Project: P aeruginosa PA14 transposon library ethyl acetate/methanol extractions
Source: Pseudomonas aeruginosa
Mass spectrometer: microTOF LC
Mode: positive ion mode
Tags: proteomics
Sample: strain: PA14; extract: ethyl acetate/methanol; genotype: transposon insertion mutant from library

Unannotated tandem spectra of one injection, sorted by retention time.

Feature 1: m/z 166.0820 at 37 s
    77.0247/17
    79.0386/5
    91.0399/11
    93.0539/3
    95.0359/12
    102.0335/3
    103.0429/100
    104.0478/17
    105.0346/11
    107.0379/3
    118.0595/2
    119.0628/5
    120.0729/86
    121.0765/8

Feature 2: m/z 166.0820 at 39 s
    77.0228/15
    79.0377/5
    91.0419/15
    93.0567/4
    95.0360/10
    102.0342/2
    103.0436/100
    104.0463/9
    105.0331/12
    107.0384/2
    118.0533/4
    119.0655/2
    120.0727/92
    121.0752/5

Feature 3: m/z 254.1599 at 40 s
    98.0471/7
    110.0630/4
    112.0718/4
    125.0635/7
    147.0301/3
    154.0684/9
    167.1160/14
    168.1112/3
    173.0061/3
    178.1167/2
    182.0853/3
    188.0426/4
    194.1230/3
    195.1102/100
    196.1132/11
    201.1930/4
    212.1242/3
    220.1078/3
    224.1512/3
    237.1257/5
    238.1575/3
    254.1622/9

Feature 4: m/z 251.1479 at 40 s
    82.0381/11
    96.0468/12
    98.0503/13
    110.0585/33
    111.0550/6
    121.0309/11
    122.1063/13
    150.0679/9
    166.0715/5
    167.1072/14
    178.1272/20
    179.1383/11
    187.9901/8
    194.1193/13
    195.1131/100
    196.0455/7
    196.1169/9
    223.1540/8
    229.0679/11
    233.1378/12
    234.1218/7
    251.1519/7

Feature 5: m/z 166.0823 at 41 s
    77.0224/9
    79.0387/6
    91.0406/23
    93.0559/4
    95.0356/12
    103.0428/100
    104.0460/7
    105.0337/11
    119.0593/2
    120.0723/88
    121.0742/8

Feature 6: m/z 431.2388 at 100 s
    95.0686/7
    116.0617/11
    118.0549/6
    130.0581/6
    146.0530/10
    148.0524/9
    157.0907/8
    159.0864/9
    167.0799/6
    171.1167/6
    188.0675/100
    189.0757/8
    199.1011/7
    200.1007/9
    205.0964/13
    217.1166/50
    235.0888/22
    261.1247/7
    270.1105/7
    314.1370/7
    332.1826/6
    386.1297/6

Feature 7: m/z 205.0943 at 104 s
    91.0371/12
    115.0454/34
    116.0462/10
    117.0482/25
    118.0568/100
    129.0496/8
    130.0580/18
    133.0780/6
    142.0555/23
    143.0644/57
    144.0727/34
    145.0770/16
    146.0548/76
    147.0568/15
    148.0573/5
    155.0575/6
    157.0667/5
    159.0862/16
    160.0688/6
    170.0540/20
    188.0675/17
    189.0776/5

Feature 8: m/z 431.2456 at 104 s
    86.0854/6
    132.0724/13
    142.1145/11
    145.0658/7
    146.0553/47
    170.0556/11
    185.0809/5
    188.0667/75
    199.1037/16
    203.0784/6
    205.0943/14
    207.0491/9
    217.1159/100
    218.1199/7
    226.0394/6
    235.0986/6
    256.1260/8
    282.0997/7
    296.0466/6
    300.1737/6
    332.1528/6
    345.1440/8

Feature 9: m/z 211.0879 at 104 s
    115.0406/7
    117.0458/8
    120.0442/8
    142.0489/10
    150.0603/9
    154.0535/8
    167.0614/7
    168.0614/100
    169.0578/17
    179.1130/7
    181.0634/8
    182.0770/8
    183.0865/26
    192.0676/9
    195.0741/7
    196.0591/40
    197.0677/14
    198.0681/8

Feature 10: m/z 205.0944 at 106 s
    70.0466/3
    91.0407/25
    106.0606/4
    115.0457/24
    116.0441/7
    117.0534/18
    118.0559/74
    119.0607/10
    127.0504/4
    130.0582/20
    131.0634/3
    132.0724/19
    140.0408/3
    142.0596/14
    143.0659/38
    144.0720/27
    146.0525/100
    147.0578/9
    159.0849/15
    160.0790/3
    170.0539/26
    188.0710/7

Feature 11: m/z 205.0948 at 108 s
    91.0408/30
    115.0455/33
    116.0496/6
    117.0489/27
    118.0570/100
    119.0559/4
    127.0461/4
    130.0584/26
    132.0746/10
    142.0589/22
    143.0663/73
    144.0733/34
    145.0743/7
    146.0538/78
    147.0566/13
    158.0750/4
    159.0865/7
    160.0901/5
    170.0578/24
    171.0544/5
    188.0659/15
    189.0705/3

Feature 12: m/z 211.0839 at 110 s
    77.0265/2
    117.0528/2
    141.0479/2
    142.0539/3
    167.0532/5
    168.0641/87
    169.0666/10
    181.0691/3
    182.0821/3
    183.0879/24
    183.1508/2
    184.0954/8
    196.0608/43
    197.0671/11
    211.0854/100

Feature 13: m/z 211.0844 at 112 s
    168.0631/100
    169.0663/14
    182.0773/4
    183.0866/39
    184.0902/5
    196.0605/31
    197.0659/7
    211.0833/93

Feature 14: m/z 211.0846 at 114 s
    168.0639/82
    169.0661/9
    181.0710/2
    182.0804/4
    183.0869/35
    184.0909/4
    196.0593/28
    197.0630/7
    211.0835/100

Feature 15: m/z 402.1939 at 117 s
    72.0606/28
    116.0602/55
    129.0930/25
    142.0413/14
    144.0771/17
    146.0271/13
    158.0349/9
    159.0719/100
    187.0698/73
    188.0603/10
    197.1219/11
    229.1530/9
    235.0986/10
    238.1087/12
    241.1162/23
    244.1166/19
    264.0893/11
    267.1643/14
    273.0307/12
    296.1234/10
    310.1166/9
    363.1475/9

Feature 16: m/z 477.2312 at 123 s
    70.0543/12
    124.0370/8
    137.0710/7
    138.0552/9
    141.0661/12
    146.0423/9
    150.0468/15
    151.0571/33
    157.0928/25
    165.0588/7
    168.0622/21
    183.1484/9
    187.0822/7
    201.1206/12
    214.0452/32
    217.1051/10
    229.1499/100
    237.1186/10
    249.0910/18
    250.0916/7
    378.1223/14
    465.1432/8

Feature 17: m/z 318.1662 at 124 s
    70.0480/26
    84.0666/15
    120.0724/11
    125.0650/9
    128.0951/8
    129.0886/9
    147.1061/28
    153.0978/19
    158.0562/9
    164.0834/9
    181.0866/7
    199.1120/8
    201.1205/8
    217.1272/10
    227.1163/49
    244.1628/30
    245.1672/7
    254.1322/9
    255.1123/21
    283.1514/8
    300.1681/100
    301.1718/8

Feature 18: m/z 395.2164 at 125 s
    86.0842/20
    110.0607/83
    111.0634/21
    142.0410/9
    155.0871/44
    166.0907/15
    168.0862/11
    195.1182/10
    199.0951/13
    207.1066/10
    211.1442/15
    217.1158/37
    232.0585/11
    245.1030/11
    249.0972/53
    266.1250/100
    267.1216/36
    276.1645/14
    328.1371/14
    334.1841/11
    339.2089/10
    363.1679/11

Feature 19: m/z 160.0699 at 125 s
    77.0247/2
    89.0261/2
    91.0343/2
    96.0405/3
    105.0357/5
    115.0403/2
    116.0408/6
    117.0458/16
    118.0529/4
    122.0287/3
    130.0506/2
    132.0488/7
    142.0605/2
    143.0609/2
    144.0366/3
    145.0501/3
    160.0707/100

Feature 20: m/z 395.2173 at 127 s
    70.0478/11
    86.0806/11
    110.0615/97
    111.0601/10
    155.0859/68
    156.0933/12
    183.1465/10
    207.1180/7
    217.1154/36
    218.1154/15
    220.1133/7
    221.0991/17
    245.1150/10
    249.0952/11
    252.1685/7
    266.1241/100
    300.1418/12
    314.1740/8
    322.1741/9
    328.1421/9
    345.1681/11
    363.1767/21

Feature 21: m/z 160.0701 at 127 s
    77.0207/3
    90.0314/9
    95.0373/9
    101.0332/2
    105.0321/7
    106.0341/5
    116.0424/8
    117.0475/17
    118.0532/14
    130.0579/7
    131.0631/5
    132.0426/4
    142.0636/5
    143.0609/5
    145.0461/3
    158.0678/4
    160.0701/100

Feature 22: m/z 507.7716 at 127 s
    70.0464/18
    110.0696/14
    155.0867/27
    159.0781/14
    191.0737/18
    217.1162/100
    235.1168/30
    266.1248/24
    302.1604/14
    314.1699/86
    328.1789/14
    337.1963/12
    339.1910/12
    342.1855/18
    345.1697/28
    346.1514/35
    363.1775/49
    446.2172/13
    473.2263/18
    474.2130/36
    475.2075/18
    491.2279/18

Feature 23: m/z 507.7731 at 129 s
    110.0606/13
    155.0889/11
    159.0863/9
    181.0911/11
    183.1447/12
    191.0792/26
    208.1048/15
    209.0873/8
    217.1149/100
    235.1172/12
    237.1119/16
    266.1236/41
    314.1702/72
    327.1599/10
    328.1841/10
    337.1943/10
    345.1664/21
    346.1519/30
    363.1765/35
    473.2215/23
    474.2108/29
    491.2332/18

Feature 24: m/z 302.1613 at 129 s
    69.0416/11
    70.0463/74
    84.0297/38
    98.0475/17
    102.0419/12
    110.0608/12
    119.0405/20
    130.0390/60
    136.0678/59
    143.1069/17
    147.0727/48
    158.0748/13
    169.1277/100
    170.0592/13
    186.1594/11
    197.1249/54
    198.1326/32
    227.0993/40
    233.1252/90
    236.1386/38
    244.1292/25
    261.1219/22

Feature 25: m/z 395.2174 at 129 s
    70.0498/22
    110.0600/48
    155.0860/100
    156.0935/14
    181.0928/23
    183.1417/14
    196.1171/12
    199.1040/18
    207.1156/10
    217.1179/54
    221.1033/25
    233.0991/16
    235.1180/15
    244.1478/11
    248.1125/20
    249.0909/51
    262.9819/14
    266.1202/94
    276.1703/15
    334.1778/11
    345.1761/17
    363.1798/14

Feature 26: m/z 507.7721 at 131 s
    110.0629/13
    155.0901/13
    171.1413/19
    191.0771/19
    208.1073/24
    209.0838/12
    217.1154/100
    218.1157/14
    235.1133/16
    237.1155/14
    249.0928/25
    266.1202/36
    287.1625/16
    314.1680/76
    315.1763/14
    328.6878/17
    345.1584/18
    346.1470/26
    363.1780/23
    446.2187/15
    474.2107/50
    476.2594/16

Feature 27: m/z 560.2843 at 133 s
    70.0488/16
    130.0433/17
    138.0578/15
    169.0891/63
    183.1414/15
    197.1267/28
    203.0930/30
    204.0965/13
    213.1651/14
    216.1383/14
    217.1160/27
    218.1170/22
    231.0953/45
    244.1290/44
    245.1169/100
    246.1165/26
    263.1398/16
    265.0944/13
    298.1664/14
    314.1657/17
    360.1932/14
    457.2446/14

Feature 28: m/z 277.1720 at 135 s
    70.0470/69
    71.0533/9
    84.0310/41
    86.0840/39
    98.0477/17
    115.0746/11
    130.0418/21
    137.0636/8
    147.0694/36
    169.1267/46
    170.1292/9
    183.1466/100
    184.1534/16
    194.1289/10
    195.1312/8
    197.1256/11
    211.1398/64
    212.1472/10
    227.0988/12
    244.1231/22
    264.2064/30
    265.2021/9

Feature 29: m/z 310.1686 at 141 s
    84.0664/7
    98.0504/4
    104.0379/7
    120.0756/10
    121.0802/4
    129.0904/10
    130.0789/15
    131.0050/4
    147.1095/19
    148.1114/4
    155.1103/8
    156.1015/5
    183.1451/4
    187.0913/6
    209.1245/7
    217.1291/28
    226.1561/14
    227.1304/11
    230.0947/5
    244.1631/100
    245.1739/14
    300.1683/15

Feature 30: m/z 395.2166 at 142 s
    70.0478/17
    86.0834/18
    110.0615/43
    126.0402/10
    138.0582/9
    155.0868/33
    156.0874/11
    166.0597/10
    176.0803/15
    195.1097/9
    217.1209/31
    221.1002/20
    236.1225/12
    249.0975/16
    266.1225/100
    267.1237/24
    276.1669/18
    281.1156/11
    302.1619/17
    314.1701/25
    334.7667/9
    363.1761/13
